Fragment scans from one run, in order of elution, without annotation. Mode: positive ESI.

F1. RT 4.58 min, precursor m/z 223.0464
strong (>30%): 208.9942 207.0146 190.9817
medium (5-30%): 169.0125 196.9543 191.9822 210.9908 209.9970 208.0143 192.9773

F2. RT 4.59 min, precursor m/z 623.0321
strong (>30%): 623.0317 540.0032 477.9849 558.0151
medium (5-30%): 475.9888 455.9835 393.9638 413.9692 415.9657 541.0080

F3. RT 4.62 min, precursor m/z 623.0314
strong (>30%): 623.0325 540.0032 477.9851
medium (5-30%): 558.0161 475.9896 393.9640 455.9831 413.9705 415.9673 541.0078

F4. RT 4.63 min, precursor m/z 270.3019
strong (>30%): 270.3012 186.2017
weak (<5%): 102.0993 184.1874 187.2050 84.9302 174.8793 226.2365 185.1875 239.0462

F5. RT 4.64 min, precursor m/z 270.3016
strong (>30%): 270.3018
medium (5-30%): 186.2020
weak (<5%): 187.2047 102.0997 184.1868 97.9608 132.9027 185.1887 227.2365 162.9003

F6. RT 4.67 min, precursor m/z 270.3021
strong (>30%): 270.3015 186.2016
weak (<5%): 187.2039 184.1864 102.1003 188.8984 160.9021 158.9061 98.9551 201.1472

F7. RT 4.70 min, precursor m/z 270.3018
strong (>30%): 270.3017 186.2022
weak (<5%): 187.2061 206.9131 158.1663 226.2369 208.9253 102.0973 132.9037 184.1868

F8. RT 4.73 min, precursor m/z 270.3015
strong (>30%): 270.3017 186.2011
weak (<5%): 102.0980 184.1846 160.9012 188.8980 114.8897 162.9002 187.2029 84.9275

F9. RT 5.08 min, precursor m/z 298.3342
strong (>30%): 298.3331 186.2019
medium (5-30%): 131.0601 214.8979 184.1867 296.2758 187.2052 254.2712 121.0412 225.9393

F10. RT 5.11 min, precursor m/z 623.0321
strong (>30%): 623.0319 540.0043 477.9849
medium (5-30%): 558.0154 393.9634 475.9892 455.9832 415.9668 413.9695 331.9423

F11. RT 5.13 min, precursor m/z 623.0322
strong (>30%): 623.0321 540.0045 477.9850
medium (5-30%): 558.0151 475.9897 393.9627 455.9816 415.9645 413.9706 331.9438

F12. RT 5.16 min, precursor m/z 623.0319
strong (>30%): 623.0317 540.0045 477.9854
medium (5-30%): 558.0159 475.9893 393.9633 455.9823 413.9704 331.9437 415.9647

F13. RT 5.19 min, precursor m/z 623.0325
strong (>30%): 623.0312 540.0042 477.9855
medium (5-30%): 558.0146 475.9899 455.9825 393.9633 413.9699 415.9668 331.9429

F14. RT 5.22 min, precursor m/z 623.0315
strong (>30%): 623.0321 540.0048 477.9857
medium (5-30%): 558.0156 475.9896 393.9626 455.9831 415.9663 413.9706 331.9442

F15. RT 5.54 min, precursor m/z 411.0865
strong (>30%): 411.0866
weak (<5%): 206.9111 84.9291 188.9372 134.9817 221.2414 230.8722

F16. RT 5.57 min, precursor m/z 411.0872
strong (>30%): 411.0860
weak (<5%): 356.1895 206.9134 229.1758

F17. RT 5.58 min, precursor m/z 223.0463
strong (>30%): 208.9934 207.0152 190.9838 191.9826
medium (5-30%): 208.0153 169.0115 210.9868 161.9792 84.9281 140.9343

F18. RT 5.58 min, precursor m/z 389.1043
strong (>30%): 225.0267 223.0466
medium (5-30%): 299.0494 207.0144 281.0360 226.0260 149.0220 167.0348 300.0509 227.0081

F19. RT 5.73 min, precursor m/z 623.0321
strong (>30%): 623.0315 540.0037 477.9852
medium (5-30%): 558.0156 475.9891 393.9630 455.9833 415.9677 413.9709 541.0063

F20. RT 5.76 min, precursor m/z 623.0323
strong (>30%): 623.0320 540.0038 477.9839 558.0149
medium (5-30%): 393.9635 475.9889 455.9837 413.9703 415.9656 331.9436

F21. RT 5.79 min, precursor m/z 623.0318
strong (>30%): 623.0314 540.0037 477.9846
medium (5-30%): 558.0166 393.9633 475.9901 455.9830 415.9666 413.9694 541.0055

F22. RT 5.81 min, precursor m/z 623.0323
strong (>30%): 623.0317 540.0040
medium (5-30%): 477.9851 558.0150 475.9894 393.9634 455.9823 413.9710 415.9662 541.0076

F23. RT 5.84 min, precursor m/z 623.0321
strong (>30%): 623.0317 540.0034 477.9850
medium (5-30%): 558.0144 475.9892 455.9820 393.9625 415.9659 413.9691 331.9445

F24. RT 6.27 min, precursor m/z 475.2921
strong (>30%): 251.0326 307.0982 363.1594
medium (5-30%): 364.1644 308.1076 252.0373 200.9356 419.2364 325.1045 326.1223

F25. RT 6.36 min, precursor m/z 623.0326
strong (>30%): 623.0322 540.0038 477.9857 558.0150
medium (5-30%): 475.9892 393.9643 455.9841 415.9647 413.9707 541.0083

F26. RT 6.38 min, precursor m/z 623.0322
strong (>30%): 623.0317 540.0038
medium (5-30%): 558.0148 477.9849 393.9638 475.9896 455.9836 415.9661 413.9692 541.0059

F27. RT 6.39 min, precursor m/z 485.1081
strong (>30%): 485.1085
weak (<5%): 250.9276 220.9137 328.4297

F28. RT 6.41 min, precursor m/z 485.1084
strong (>30%): 485.1078
weak (<5%): 299.0528 227.0241 220.9143 82.9167 210.8992

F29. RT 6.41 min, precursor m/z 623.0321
strong (>30%): 623.0322 540.0037 477.9842
medium (5-30%): 558.0142 475.9906 393.9634 455.9815 413.9695 415.9651 331.9426

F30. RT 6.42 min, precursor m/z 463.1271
strong (>30%): 299.0501 225.0264 223.0462 281.0383
medium (5-30%): 300.0497 301.0494 207.0138 224.0470 226.0260 284.9985

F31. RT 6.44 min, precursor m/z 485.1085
strong (>30%): 485.1082
weak (<5%): 225.0235 128.9275

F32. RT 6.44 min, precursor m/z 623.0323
strong (>30%): 623.0312 540.0025
medium (5-30%): 477.9853 558.0129 455.9825 475.9898 393.9630 413.9699 415.9673 541.0081

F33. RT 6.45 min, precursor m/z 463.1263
strong (>30%): 299.0484 225.0247 223.0457 281.0403
medium (5-30%): 226.0278 301.0467 300.0549 224.0471 282.0350 356.0611

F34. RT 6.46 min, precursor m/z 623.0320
strong (>30%): 623.0316 540.0041
medium (5-30%): 477.9857 558.0143 393.9636 475.9898 455.9836 331.9437 413.9705 541.0073

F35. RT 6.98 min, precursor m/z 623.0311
strong (>30%): 623.0314 540.0042
medium (5-30%): 477.9839 558.0151 475.9881 393.9622 455.9828 413.9700 415.9671 331.9429

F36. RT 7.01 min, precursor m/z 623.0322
strong (>30%): 623.0314 540.0035 477.9853
medium (5-30%): 558.0148 393.9637 475.9894 455.9819 415.9663 413.9697 331.9446

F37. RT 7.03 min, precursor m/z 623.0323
strong (>30%): 623.0325 540.0038 558.0160 477.9860
medium (5-30%): 393.9630 475.9901 455.9836 413.9714 331.9436 415.9648

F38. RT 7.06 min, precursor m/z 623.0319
strong (>30%): 623.0319 540.0042
medium (5-30%): 477.9855 558.0150 393.9639 455.9822 475.9886 413.9713 415.9656 541.0046

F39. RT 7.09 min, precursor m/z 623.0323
strong (>30%): 623.0317 540.0038 477.9856
medium (5-30%): 558.0157 393.9640 475.9907 455.9843 415.9664 413.9712 541.0070

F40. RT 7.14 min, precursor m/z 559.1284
strong (>30%): 559.1287
weak (<5%): 128.9304 155.9435 216.9019 200.9325 406.8864 158.9415 184.8708 481.1500

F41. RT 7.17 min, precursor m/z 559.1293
strong (>30%): 559.1288
weak (<5%): 301.0466 225.0434 355.0650 283.0405 80.9179 200.9400 357.0607

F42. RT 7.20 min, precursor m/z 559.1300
strong (>30%): 559.1304
weak (<5%): 200.9323 158.9421 242.8308 286.9915 236.9873 236.9039 240.9037 184.8687 288.8422

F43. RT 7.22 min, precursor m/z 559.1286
strong (>30%): 559.1304
weak (<5%): 128.9287 184.8688 200.9358 361.1854

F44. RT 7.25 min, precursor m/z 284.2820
strong (>30%): 284.2806
medium (5-30%): 240.2525 116.0801 228.8802 114.0638 159.0985 200.1842
weak (<5%): 88.0477

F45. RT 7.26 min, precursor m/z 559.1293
strong (>30%): 559.1297
weak (<5%): 220.9147 294.9601 357.0588 149.1366

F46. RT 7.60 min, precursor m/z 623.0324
strong (>30%): 623.0322 540.0040 477.9858
medium (5-30%): 558.0136 455.9808 475.9893 393.9638 415.9651 413.9700 541.0078

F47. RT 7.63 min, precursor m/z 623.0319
strong (>30%): 623.0311 540.0039 477.9862
medium (5-30%): 558.0158 475.9894 393.9632 455.9832 413.9707 331.9435 415.9669

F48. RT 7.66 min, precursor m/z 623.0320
strong (>30%): 623.0322 540.0037 477.9847
medium (5-30%): 558.0131 475.9888 393.9643 455.9814 541.0063 413.9696 415.9654

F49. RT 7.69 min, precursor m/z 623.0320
strong (>30%): 623.0318 540.0038 477.9852
medium (5-30%): 558.0148 393.9633 475.9898 455.9834 415.9658 541.0063 413.9706

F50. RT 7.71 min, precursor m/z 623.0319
strong (>30%): 540.0035 623.0326 477.9856
medium (5-30%): 558.0122 393.9636 455.9817 475.9891 413.9706 415.9666 541.0078

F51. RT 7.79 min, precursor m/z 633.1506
strong (>30%): 633.1492
weak (<5%): 357.0583 184.8684 284.8008 346.7774 158.9429 363.9594 402.7379

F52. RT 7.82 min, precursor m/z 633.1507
strong (>30%): 633.1495
weak (<5%): 184.8690 355.0547 346.7849 158.9420 631.4427 347.7803 286.0016 357.0518 303.0080

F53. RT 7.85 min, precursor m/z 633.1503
strong (>30%): 633.1512
medium (5-30%): 184.8695 158.9423 80.9160 346.7777
weak (<5%): 430.8358 284.7994 200.9331 302.0479 285.8062

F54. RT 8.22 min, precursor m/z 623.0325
strong (>30%): 623.0323 540.0041 477.9856
medium (5-30%): 558.0162 393.9628 475.9896 455.9821 413.9707 415.9670 331.9436

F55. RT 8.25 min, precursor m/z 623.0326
strong (>30%): 623.0320 540.0039 477.9856
medium (5-30%): 558.0146 393.9637 475.9898 455.9831 415.9650 413.9720 541.0068

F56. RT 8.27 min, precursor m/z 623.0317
strong (>30%): 623.0316 540.0037
medium (5-30%): 477.9846 558.0154 393.9629 455.9824 475.9919 413.9703 415.9665 331.9436

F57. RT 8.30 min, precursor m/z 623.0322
strong (>30%): 623.0313 540.0035 477.9847
medium (5-30%): 558.0150 475.9902 393.9639 455.9825 413.9705 331.9439 415.9642

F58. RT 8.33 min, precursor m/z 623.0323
strong (>30%): 623.0317 540.0038 477.9857
medium (5-30%): 558.0161 475.9898 393.9638 455.9829 413.9709 415.9641 541.0045

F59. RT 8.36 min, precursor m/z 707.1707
strong (>30%): 707.1706
weak (<5%): 184.8678 284.8007 357.0647 158.9451 446.7102 346.7773 356.0560 132.9622 200.9311

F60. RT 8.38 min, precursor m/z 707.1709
strong (>30%): 707.1703
medium (5-30%): 184.8671 284.7998
weak (<5%): 285.8038 504.6768 90.9444 414.7698 447.7120 446.7060 357.0573

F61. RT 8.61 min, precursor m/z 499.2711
strong (>30%): 499.2726 184.8693
medium (5-30%): 284.8032 252.8615 497.2836 190.8752 80.9199 158.9432 282.8153 162.8817

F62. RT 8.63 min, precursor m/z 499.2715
strong (>30%): 499.2704
medium (5-30%): 184.8679 284.8005
weak (<5%): 158.9422 162.8850 90.9460 252.8581 359.2183 234.1036

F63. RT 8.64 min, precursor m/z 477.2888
strong (>30%): 253.0281 309.0922 365.1566
medium (5-30%): 310.0950 461.2577 254.0310 271.0351 184.8695 147.0946 91.0252

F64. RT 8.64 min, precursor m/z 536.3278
strong (>30%): 309.0924 365.1596 499.2721 253.0292 282.2663 184.8692
medium (5-30%): 366.1628 421.2259 299.2933 281.2801

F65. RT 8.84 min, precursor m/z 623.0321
strong (>30%): 623.0311 540.0027 477.9842
medium (5-30%): 558.0157 475.9897 393.9632 455.9833 331.9436 415.9684 541.0048

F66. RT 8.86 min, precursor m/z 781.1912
strong (>30%): 781.1905
medium (5-30%): 355.0638
weak (<5%): 356.0622 284.8016 357.0584 299.0471 361.0206 284.9977 344.7567 342.7625

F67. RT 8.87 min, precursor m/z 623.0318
strong (>30%): 623.0309 540.0037 477.9860 558.0140
medium (5-30%): 393.9631 455.9820 475.9893 541.0052 415.9673 413.9708

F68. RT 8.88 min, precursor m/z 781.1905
strong (>30%): 781.1886
medium (5-30%): 284.8000 356.0620
weak (<5%): 355.0633 352.7968 342.7664 431.0800 158.9398 779.5165 302.8097

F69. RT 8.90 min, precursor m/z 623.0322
strong (>30%): 623.0323 540.0031 477.9837 558.0140
medium (5-30%): 393.9634 455.9828 475.9894 413.9685 331.9432 415.9665

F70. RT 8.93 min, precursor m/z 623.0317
strong (>30%): 623.0318 540.0039 477.9853
medium (5-30%): 558.0145 393.9644 475.9886 455.9831 415.9665 413.9695 541.0026

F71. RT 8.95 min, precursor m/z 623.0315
strong (>30%): 623.0324 540.0035 477.9856
medium (5-30%): 558.0159 475.9900 393.9623 455.9823 415.9659 331.9433 413.9679

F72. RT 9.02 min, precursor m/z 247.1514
strong (>30%): 124.0607
medium (5-30%): 148.0645 165.0915 107.0330

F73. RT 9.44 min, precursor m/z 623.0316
strong (>30%): 623.0295 540.0027 477.9847
medium (5-30%): 558.0144 475.9919 393.9630 455.9852 331.9431 541.0065 415.9654

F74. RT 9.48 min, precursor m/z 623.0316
strong (>30%): 623.0302 540.0022 477.9846
medium (5-30%): 558.0168 475.9887 393.9612 413.9689 455.9817 541.0092 415.9665

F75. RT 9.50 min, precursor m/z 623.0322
strong (>30%): 623.0312 540.0030
medium (5-30%): 477.9836 558.0123 475.9866 455.9848 393.9632 415.9663 413.9659 351.9491

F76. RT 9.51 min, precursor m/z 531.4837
strong (>30%): 531.4839
medium (5-30%): 158.9421 90.9477 226.9328 184.8691
weak (<5%): 170.0086 529.3755 64.9454 295.0779 361.1848

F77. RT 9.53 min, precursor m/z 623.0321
strong (>30%): 623.0317 540.0030 477.9852
medium (5-30%): 558.0162 393.9631 475.9897 413.9742 455.9830 541.0062 415.9667

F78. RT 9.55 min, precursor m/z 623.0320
strong (>30%): 623.0325 540.0040 477.9854 558.0137
medium (5-30%): 475.9895 393.9621 455.9848 413.9683 415.9651 457.9727

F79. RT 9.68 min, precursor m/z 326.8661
strong (>30%): 90.9469
medium (5-30%): 158.9435 210.8691 233.8808 280.0832 282.3013 148.0633 184.8687 245.8628 215.8730

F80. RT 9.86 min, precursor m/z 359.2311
strong (>30%): 359.2310
medium (5-30%): 158.9407 357.1952 226.9366 132.9624 320.1496

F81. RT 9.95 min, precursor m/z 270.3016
strong (>30%): 270.3012
medium (5-30%): 186.2021 226.2373
weak (<5%): 187.2075 211.0739 268.2521 204.0412

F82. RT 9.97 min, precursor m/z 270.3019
strong (>30%): 270.3019 186.2025
medium (5-30%): 226.2359 227.2388
weak (<5%): 184.1885

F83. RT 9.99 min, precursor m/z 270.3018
strong (>30%): 270.3013
medium (5-30%): 186.2013 226.2341
weak (<5%): 184.1885 102.0989 268.2493 147.0480

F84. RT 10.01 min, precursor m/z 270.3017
strong (>30%): 270.3024 186.2014
medium (5-30%): 226.2347 187.2048 227.2420
weak (<5%): 114.1012 158.1695 109.0382 142.1349 184.1852

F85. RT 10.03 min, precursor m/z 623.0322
strong (>30%): 623.0301 540.0031 393.9627 477.9872
medium (5-30%): 226.9353 455.9829 158.9407 558.0102 475.9922 90.9488

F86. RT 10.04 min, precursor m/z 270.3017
strong (>30%): 270.3023
medium (5-30%): 226.2384 186.2021 132.9630 184.1916 102.1011 187.2046
weak (<5%): 204.0449 227.2416 97.0719

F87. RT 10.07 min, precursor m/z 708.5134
strong (>30%): 607.3893 551.3260 663.4521 495.2622 608.3954 664.4590
medium (5-30%): 552.3297 200.9336 439.1955 496.2663

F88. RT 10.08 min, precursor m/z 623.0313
strong (>30%): 540.0006 623.0325 477.9855
medium (5-30%): 226.9335 558.0146 158.9421 475.9879 455.9839 393.9620 413.9694

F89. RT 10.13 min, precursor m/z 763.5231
strong (>30%): 101.0429 226.9357
medium (5-30%): 158.9411 216.9052 90.9476 352.8876
weak (<5%): 362.9240 102.0986 218.9000 200.9316

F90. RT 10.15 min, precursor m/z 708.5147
strong (>30%): 607.3905 551.3271 495.2629 663.4543 608.3943 552.3306 664.4579 496.2663
medium (5-30%): 439.1986 609.3958

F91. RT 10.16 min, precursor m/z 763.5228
strong (>30%): 101.0430 226.9345
medium (5-30%): 158.9433 216.9062 352.8874 102.0461 200.9343 490.9501
weak (<5%): 354.8844 102.1000

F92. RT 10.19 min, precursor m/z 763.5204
strong (>30%): 226.9342 101.0435 158.9425
medium (5-30%): 216.9050 362.9153 90.9464 200.9339 294.9229 218.9007 560.5114

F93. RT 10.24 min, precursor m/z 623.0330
strong (>30%): 623.0331 540.0065 226.9362 158.9433 475.9913 559.5151 216.9076
medium (5-30%): 558.0148 477.9866 331.9457

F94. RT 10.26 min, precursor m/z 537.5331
strong (>30%): 282.2664
medium (5-30%): 283.2690 299.2935 281.2823
weak (<5%): 300.2976 200.9320 537.5342

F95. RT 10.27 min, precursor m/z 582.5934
strong (>30%): 282.2671 299.2937
medium (5-30%): 281.2821 283.2693 537.5322 300.2957 538.5355
weak (<5%): 284.2709

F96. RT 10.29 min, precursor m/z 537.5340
strong (>30%): 282.2664
medium (5-30%): 283.2701 299.2931 281.2821
weak (<5%): 200.9342 300.2946 537.5342

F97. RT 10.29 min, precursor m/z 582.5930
strong (>30%): 282.2662 299.2937
medium (5-30%): 281.2819 283.2706 537.5326 300.2969 538.5369
weak (<5%): 158.9414

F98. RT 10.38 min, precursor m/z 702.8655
strong (>30%): 226.9349 158.9416
medium (5-30%): 362.9172 90.9470 294.9252
weak (<5%): 430.8996 216.9071 261.0959 227.9363 292.9532

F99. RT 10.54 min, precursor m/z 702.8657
strong (>30%): 226.9344
medium (5-30%): 158.9426 362.9197 430.9080 90.9473 227.9385
weak (<5%): 228.9387 102.9864 200.9354

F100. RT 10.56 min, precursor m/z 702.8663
strong (>30%): 226.9355
medium (5-30%): 158.9422 362.9188 294.9276 90.9477
weak (<5%): 430.9068 64.9473 200.9313 227.9391

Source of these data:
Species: Cyanobacteria
Instrument: maXis
Method: C18 reversed phase, ESI, maXis Q-TOF
Data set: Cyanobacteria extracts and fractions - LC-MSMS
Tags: Cyanobacteria
